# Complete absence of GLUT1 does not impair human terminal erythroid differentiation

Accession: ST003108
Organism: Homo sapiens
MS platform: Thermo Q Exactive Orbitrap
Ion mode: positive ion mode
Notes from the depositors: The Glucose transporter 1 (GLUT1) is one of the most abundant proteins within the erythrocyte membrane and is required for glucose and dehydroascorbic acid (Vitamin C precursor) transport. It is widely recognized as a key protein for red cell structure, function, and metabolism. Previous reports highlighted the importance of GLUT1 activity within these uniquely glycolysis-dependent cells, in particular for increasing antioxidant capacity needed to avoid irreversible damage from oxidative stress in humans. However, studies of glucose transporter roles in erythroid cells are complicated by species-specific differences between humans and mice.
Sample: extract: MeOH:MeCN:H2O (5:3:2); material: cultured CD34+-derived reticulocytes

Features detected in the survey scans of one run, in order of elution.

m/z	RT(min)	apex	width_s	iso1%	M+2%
124.9999	1.97	4.4e4	15	-	-
396.3099	1.97	4.0e4	2	-	-
241.2157	1.97	1.8e4	3	-	-
233.1143	1.98	5.1e4	3	-	-
151.1479	1.98	4.0e4	4	-	-
103.0757	1.98	2.5e4	2	-	-
284.2942	1.99	1.5e5	2	21	-
163.0751	1.99	3.1e4	3	-	-
240.2682	1.99	2.9e4	2	-	-
193.1584	2.00	2.4e5	2	12	-
211.1689	2.00	2.3e5	2	11	-
213.1093	2.00	2.2e5	2	-	-
69.0707	2.00	2.1e5	2	-	-
366.2631	2.00	2.0e5	2	18	-
175.1479	2.00	1.4e5	2	-	-
426.3204	2.00	1.4e5	2	-	-
373.2729	2.00	1.1e5	2	-	-
355.2622	2.00	8.5e4	2	-	-
194.0809	2.00	6.9e4	2	-	-
266.1511	2.00	5.8e4	2	-	-
684.1628	2.00	5.0e4	3	42	-
388.2447	2.00	4.6e4	2	-	-
273.2531	2.00	4.4e4	2	-	-
261.1092	2.00	4.3e4	2	-	-
229.1795	2.00	1.9e4	3	-	-
239.1274	2.00	1.7e4	2	-	-
165.1635	2.00	1.6e4	2	-	-
191.1274	2.00	1.2e5	2	-	-
400.2216	2.00	1.0e5	3	-	-
256.2629	2.00	9.4e4	2	-	-
272.2941	2.00	8.0e4	3	-	-
262.2524	2.00	5.7e4	3	-	-
73.0292	2.00	4.1e4	2	-	-
397.3229	2.00	2.9e4	10	-	-
669.1784	2.00	1.8e4	3	-	-
207.0319	2.01	2.8e5	2	-	-
255.1585	2.01	2.1e5	2	-	-
448.3411	2.01	1.9e5	2	29	-
249.1844	2.01	1.7e5	2	-	-
264.0896	2.01	1.5e5	2	-	-
175.1115	2.01	1.3e5	2	-	-
225.0425	2.01	1.2e5	2	-	-
115.1119	2.01	1.1e5	2	-	-
137.0595	2.01	9.7e4	2	-	-
263.0556	2.01	9.5e4	1	-	-
366.2396	2.01	8.4e4	2	-	-
702.2119	2.01	5.8e4	9	64	53
614.1801	2.01	5.5e4	3	40	-
381.3104	2.01	5.0e4	2	-	-
193.1221	2.01	4.0e4	2	-	-
73.0479	2.01	3.6e4	2	-	-
360.2289	2.01	2.6e4	2	-	-
706.5908	2.01	2.5e4	12	-	-
293.2103	2.01	2.4e4	18	-	-
380.2447	2.01	2.3e4	2	-	-
773.5856	2.01	1.7e4	12	-	-
787.6572	2.01	1.5e4	9	-	-
279.2788	2.02	4.4e4	2	-	-
403.2923	2.02	3.3e4	2	-	-
239.1999	2.02	1.9e4	4	-	-
159.1166	2.02	1.5e4	2	-	-
224.1460	2.02	2.5e5	2	-	-
163.1114	2.02	2.2e5	3	12	-
298.3461	2.02	2.0e5	2	-	-
279.0927	2.02	2.0e5	2	-	-
293.1739	2.02	1.4e5	3	16	-
339.1535	2.02	9.0e4	4	16	-
109.0650	2.02	8.2e4	2	-	-
351.3361	2.02	6.8e4	2	-	-
312.2161	2.02	4.4e4	2	-	-
177.1635	2.02	4.4e4	2	-	-
275.1633	2.02	4.1e4	3	-	-
253.1792	2.02	3.4e4	4	-	-
369.3468	2.02	2.8e4	2	-	-
270.2785	2.02	2.3e4	3	-	-
330.3358	2.03	2.2e5	2	21	-
313.2365	2.03	2.2e5	2	-	-
161.0958	2.03	1.7e5	2	-	-
262.1432	2.03	1.4e5	2	-	-
99.0557	2.03	1.3e5	3	-	-
203.1062	2.03	9.9e4	2	-	-
729.4166	2.03	5.4e4	2	-	-
339.3362	2.03	4.4e4	3	-	-
371.3623	2.03	4.1e4	2	-	-
221.1168	2.03	3.3e4	3	-	-
283.1897	2.03	2.6e4	4	-	-
165.0544	2.03	2.5e4	2	-	-
305.1717	2.03	1.9e4	6	-	-
450.3567	2.03	2.0e5	2	33	-
412.3411	2.03	1.9e5	2	24	-
246.6053	2.03	1.4e5	2	26	-
815.4891	2.03	1.3e5	2	-	-
395.2419	2.03	1.3e5	2	-	-
442.3152	2.03	1.1e5	2	32	-
219.1747	2.03	1.0e5	2	-	-
423.2342	2.03	6.7e4	2	-	-
149.0594	2.03	6.7e4	2	-	-
226.0921	2.03	6.3e4	2	-	-
571.0333	2.03	5.8e4	2	-	-
573.0304	2.03	5.7e4	2	-	-
367.3674	2.03	4.6e4	2	-	-
356.3263	2.03	4.5e4	2	-	-
192.1378	2.03	4.3e4	2	-	-
780.5866	2.03	3.5e4	10	61	-
477.1980	2.03	3.5e4	2	-	-
159.0801	2.03	3.1e4	2	-	-
247.6055	2.03	3.1e4	2	-	-
575.0272	2.03	3.0e4	2	-	-
717.5889	2.03	2.9e4	10	-	-
205.1219	2.03	2.9e4	2	-	-
185.1533	2.03	2.8e4	3	-	-
451.1763	2.03	2.6e4	2	-	-
351.2136	2.03	2.3e4	11	-	-
823.6381	2.03	1.9e4	13	-	-
734.5677	2.04	2.7e5	12	45	12
786.5983	2.04	2.3e5	12	50	-
731.6044	2.04	1.7e5	12	42	10
811.6659	2.04	1.7e5	12	51	26
796.6178	2.04	1.2e5	12	-	-
729.5889	2.04	8.9e4	11	33	-
753.5592	2.04	8.7e4	18	49	20
417.2236	2.04	8.5e4	2	-	-
785.6497	2.04	7.3e4	12	47	-
772.6186	2.04	6.7e4	12	44	-
732.5531	2.04	6.1e4	12	41	-
718.5370	2.04	5.6e4	13	36	22
418.2790	2.04	5.1e4	2	-	-
240.1953	2.04	4.7e4	2	-	-
744.5872	2.04	3.8e4	12	48	-
309.1687	2.04	3.7e4	3	-	-
314.3046	2.04	3.5e4	4	-	-
317.1716	2.04	3.5e4	2	-	-
487.2265	2.04	3.4e4	2	-	-
774.5972	2.04	3.4e4	8	58	-
809.6495	2.04	3.2e4	12	40	-
742.5717	2.04	3.2e4	9	-	-
255.2312	2.04	2.9e4	3	-	-
181.1219	2.04	2.7e4	2	-	-
757.6196	2.04	2.6e4	8	-	-
747.5702	2.04	2.0e4	10	-	-
322.2580	2.04	1.8e4	13	-	-
759.6321	2.04	1.5e4	4	-	-
783.6344	2.04	1.4e4	5	-	-
702.5410	2.04	1.2e4	5	-	-
198.1849	2.05	2.0e5	2	-	-
255.1221	2.05	1.5e5	2	-	-
788.6139	2.05	1.5e5	12	54	16
746.6033	2.05	1.5e5	12	50	23
422.3230	2.05	1.2e5	2	-	-
314.3409	2.05	1.0e5	2	26	-
237.1116	2.05	9.7e4	2	-	-
327.0074	2.05	8.2e4	1	-	-
209.1168	2.05	8.0e4	1	-	-
265.1792	2.05	7.1e4	2	-	-
247.1299	2.05	6.6e4	2	-	-
356.2422	2.05	6.3e4	2	-	-
476.3724	2.05	5.3e4	2	-	-
349.1404	2.05	4.9e4	3	-	-
500.2758	2.05	4.5e4	2	-	-
744.5513	2.05	4.3e4	16	-	-
480.2121	2.05	4.3e4	2	-	-
354.3179	2.05	3.8e4	5	-	-
774.6331	2.05	3.7e4	13	48	-
279.2313	2.05	3.1e4	20	-	-
312.3252	2.05	3.1e4	2	-	-
778.5725	2.05	2.8e4	11	47	-
813.6177	2.05	2.7e4	11	-	-
357.2453	2.05	2.6e4	3	-	-
273.2418	2.05	1.2e4	2	-	-
269.1278	2.05	7.8e4	4	-	-
90.9772	2.05	7.7e4	3	-	-
299.1823	2.05	5.0e4	5	-	-
226.9510	2.05	3.2e4	1	-	-
772.5817	2.05	2.8e4	16	-	-
158.9639	2.05	2.2e4	2	-	-
127.1117	2.05	2.1e4	2	-	-
268.2992	2.05	2.0e4	4	-	-
294.2270	2.05	1.9e4	4	-	-
850.5514	2.05	1.6e4	3	-	-
406.7468	2.05	1.5e4	3	-	-
263.1619	2.05	1.4e4	3	-	-
393.3078	2.06	2.5e5	2	21	-
428.3739	2.06	1.2e5	2	-	-
268.2629	2.06	1.0e5	2	-	-
85.0766	2.06	8.3e4	4	-	-
73.0655	2.06	4.4e4	2	-	-
330.2269	2.06	1.8e4	7	-	-
409.2819	2.06	1.8e4	2	-	-
816.6456	2.06	1.1e4	3	-	-
413.0721	2.07	6.7e4	2	-	-
373.0797	2.07	6.0e4	2	-	-
372.3464	2.07	5.1e4	2	-	-
391.0901	2.07	4.8e4	1	-	-
315.1559	2.07	3.2e4	3	-	-
310.2005	2.07	2.8e4	2	-	-
271.3182	2.08	1.1e5	2	-	-
172.1693	2.08	5.1e4	2	-	-
452.3725	2.08	4.1e4	2	-	-
271.1877	2.08	3.6e4	2	-	-
255.1949	2.08	1.8e4	6	-	-
436.1482	2.08	1.4e4	2	-	-
284.3306	2.09	1.2e5	3	22	-
524.3701	2.09	9.7e4	5	28	-
199.1689	2.09	4.6e4	5	-	-
330.2632	2.09	1.9e4	4	-	-
319.3101	2.09	1.9e4	2	-	-
331.3100	2.09	9.3e4	3	24	-
251.1637	2.09	7.0e4	2	-	-
416.3735	2.09	3.4e4	2	-	-
373.2941	2.09	2.6e4	2	-	-
283.2626	2.09	2.6e4	24	-	-
328.3202	2.09	2.2e4	5	-	-
346.3460	2.09	2.1e4	2	-	-
201.1845	2.09	1.3e4	2	-	-
179.1064	2.10	1.7e5	2	-	-
327.3363	2.10	8.4e4	3	24	-
431.3238	2.10	6.6e4	2	-	-
413.2864	2.10	6.5e4	2	-	-
342.3360	2.10	6.1e4	3	-	-
256.2266	2.10	5.8e4	2	-	-
343.2659	2.10	4.3e4	10	-	-
379.3675	2.10	3.0e4	3	-	-
410.3464	2.10	2.8e4	3	-	-
279.1927	2.10	2.5e4	3	-	-
454.3729	2.10	2.1e4	4	-	-
183.1741	2.10	2.0e4	5	-	-
725.5551	2.11	2.6e5	2	39	15
358.3671	2.11	1.9e5	2	24	-
752.5569	2.11	1.8e5	30	-	-
304.2992	2.11	1.6e5	4	26	-
205.1220	2.11	1.1e5	2	-	-
546.3519	2.11	9.2e4	2	-	-
335.2185	2.11	7.9e4	3	17	-
833.6472	2.11	7.2e4	2	50	-
329.1490	2.11	6.9e4	2	-	-
766.5702	2.11	6.8e4	2	52	-
797.6216	2.11	6.2e4	11	35	-
753.5870	2.11	6.2e4	2	-	-
278.2086	2.11	4.9e4	2	-	-
764.5549	2.11	4.5e4	2	-	-
822.6343	2.11	4.2e4	9	-	-
768.5495	2.11	4.1e4	2	72	-
383.2578	2.11	3.7e4	3	-	-
770.5650	2.11	3.4e4	8	53	-
327.2707	2.11	2.9e4	11	-	-
838.6283	2.11	2.6e4	4	-	-
437.1928	2.11	2.4e4	2	-	-
745.5549	2.11	2.3e4	12	-	-
478.3881	2.11	2.2e4	2	-	-
153.1133	2.11	1.7e4	7	-	-
498.3991	2.11	1.6e4	4	-	-
153.1272	2.11	1.6e4	5	-	-
137.1323	2.11	1.5e4	3	-	-
743.5750	2.11	1.4e4	5	-	-
251.2000	2.11	1.3e4	5	-	-
269.2105	2.11	1.3e4	9	-	-
267.2677	2.11	9.2e3	4	-	-
768.5859	2.12	2.3e5	2	44	25
601.3463	2.12	1.9e5	2	37	-
149.0596	2.12	1.8e5	3	-	-
794.6022	2.12	1.7e5	4	52	-
818.6003	2.12	1.6e5	2	44	21
816.5859	2.12	1.2e5	2	62	-
796.5805	2.12	8.3e4	4	42	16
790.5701	2.12	7.7e4	2	42	-
794.5642	2.12	7.6e4	2	61	-
798.5387	2.12	6.5e4	3	50	-
140.0680	2.12	6.5e4	3	-	-
774.5393	2.12	6.4e4	3	48	29
212.2005	2.12	6.3e4	2	-	-
796.5231	2.12	6.0e4	3	53	-
374.1405	2.12	5.9e4	2	29	-
782.0588	2.12	5.6e4	2	80	-
792.5857	2.12	5.6e4	2	43	-
830.5653	2.12	5.4e4	2	-	-
296.2214	2.12	5.4e4	2	-	-
300.2891	2.12	5.3e4	2	-	-
804.5488	2.12	5.0e4	2	53	-
844.6168	2.12	4.9e4	2	53	-
754.5344	2.12	4.7e4	2	-	-
413.2655	2.12	4.3e4	2	-	-
415.1670	2.12	4.0e4	2	-	-
167.0701	2.12	3.8e4	2	-	-
751.5713	2.12	3.6e4	2	-	-
807.6288	2.12	3.5e4	2	-	-
381.2424	2.12	3.3e4	2	-	-
321.2396	2.12	3.3e4	5	-	-
132.0767	2.12	3.1e4	5	-	-
118.0653	2.12	2.7e4	3	-	-
339.1327	2.12	2.7e4	4	-	-
840.5250	2.12	2.5e4	3	-	-
740.5195	2.12	2.0e4	2	-	-
617.3201	2.12	2.0e4	2	-	-
822.5391	2.12	1.6e4	2	-	-
368.3515	2.12	1.6e4	3	-	-
766.5336	2.12	1.5e4	4	-	-
371.2762	2.12	1.5e4	4	-	-
361.2339	2.12	1.4e4	2	-	-
802.5703	2.12	1.2e4	5	-	-
824.6454	2.12	1.1e4	2	-	-
482.3585	2.12	9.8e3	3	-	-
291.1933	2.12	9.1e3	3	-	-
277.1793	2.12	1.8e5	2	-	-
317.1717	2.12	1.2e5	2	-	-
221.1169	2.12	8.0e4	2	-	-
339.2499	2.12	7.3e4	4	16	45
269.1279	2.12	5.2e4	3	-	-
381.3287	2.12	3.9e4	10	-	-
623.3280	2.12	3.3e4	3	-	-
399.3937	2.12	1.7e4	3	-	-
241.1406	2.12	1.7e4	3	-	-
217.1621	2.12	1.2e4	2	-	-
138.1024	2.12	1.2e4	7	-	-
327.2507	2.12	1.2e4	4	-	-
369.2607	2.12	1.1e4	5	-	-
322.0770	2.13	2.4e5	2	20	-
337.0742	2.13	2.0e5	2	18	-
299.0612	2.13	1.3e5	2	-	-
315.0922	2.13	1.1e5	2	-	-
282.0494	2.13	9.7e4	2	-	-
332.1188	2.13	8.1e4	2	-	-
337.2342	2.13	7.9e4	3	-	-
283.0473	2.13	7.1e4	2	-	-
337.1037	2.13	7.0e4	2	-	-
248.0585	2.13	6.7e4	2	-	-
307.1874	2.13	6.4e4	3	-	-
207.0319	2.13	6.3e4	2	-	-
302.2319	2.13	5.3e4	2	-	-
170.0962	2.13	5.0e4	3	-	-
285.2053	2.13	4.6e4	3	-	-
300.0600	2.13	2.6e4	1	-	-
209.1533	2.13	2.5e4	2	-	-
408.3311	2.13	1.8e4	5	-	-
452.3575	2.13	1.6e4	4	-	-
323.1587	2.14	2.8e5	5	17	-
420.3310	2.14	2.0e5	2	24	-
191.1791	2.14	1.6e5	2	18	-
332.2788	2.14	9.3e4	2	-	-
151.0963	2.14	8.6e4	2	-	-
135.1167	2.14	8.1e4	2	-	-
222.0943	2.14	5.3e4	2	-	-
464.3575	2.14	5.3e4	2	-	-
450.3543	2.14	5.2e4	2	-	-
341.2678	2.14	4.4e4	2	-	-
425.2864	2.14	4.4e4	2	-	-
126.1026	2.14	4.0e4	12	-	-
252.1195	2.14	3.9e4	1	-	-
404.3363	2.14	3.8e4	2	-	-
213.1846	2.14	3.7e4	3	-	-
469.3135	2.14	1.6e4	3	-	-
152.0816	2.14	1.6e4	7	-	-
134.0712	2.14	1.4e4	5	-	-
364.3047	2.14	1.4e4	3	-	-
402.3722	2.14	1.4e4	4	-	-
357.3007	2.14	1.0e4	47	-	-
381.2602	2.15	1.4e5	2	23	-
281.2469	2.15	9.6e4	6	18	-
368.2998	2.15	1.6e4	2	-	-
349.2942	2.15	1.3e4	5	-	-
343.7868	2.15	9.7e3	4	-	-
195.1013	2.15	2.2e5	2	-	-
167.0701	2.15	1.2e5	2	-	-
391.1459	2.15	3.3e4	3	-	-
253.2157	2.15	2.9e4	2	-	-
301.1541	2.15	2.7e4	1	-	-
454.3883	2.15	2.3e4	3	-	-
279.1587	2.15	9.1e3	2	-	-
447.0983	2.16	1.2e5	3	37	23
487.0908	2.16	1.2e5	2	44	25
465.1090	2.16	1.0e5	2	40	-
429.0879	2.16	8.2e4	3	36	-
122.0714	2.16	6.4e4	6	-	-
163.0976	2.16	6.2e4	7	-	-
482.1355	2.16	5.6e4	2	39	-
111.0919	2.16	5.1e4	9	-	-
357.2781	2.16	4.8e4	2	-	-
342.3723	2.16	2.9e4	3	-	-
225.0425	2.16	2.3e4	4	-	-
124.0506	2.16	2.2e4	8	-	-
137.0820	2.16	2.1e4	8	-	-
197.1897	2.16	1.9e4	5	-	-
148.0867	2.16	1.5e4	4	-	-
305.2457	2.16	1.4e4	2	-	-
393.3198	2.16	1.4e4	3	-	-
233.1535	2.16	1.2e4	3	-	-
155.1289	2.16	1.0e4	4	-	-
314.2684	2.16	9.8e3	8	-	-
182.0089	2.17	2.1e5	2	-	-
179.0925	2.17	1.1e5	8	11	-
327.2136	2.17	4.1e4	8	-	-
136.0868	2.17	3.5e4	8	-	-
424.3621	2.17	2.2e4	3	-	-
468.3887	2.17	1.8e4	3	-	-
550.6275	2.17	1.8e4	23	-	-
305.2316	2.17	1.7e4	8	-	-
363.3097	2.17	1.6e4	4	-	-
369.3833	2.17	1.4e4	5	-	-
135.0788	2.17	1.3e4	4	-	-
512.4149	2.17	1.2e4	3	-	-
215.2560	2.17	1.1e4	15	-	-
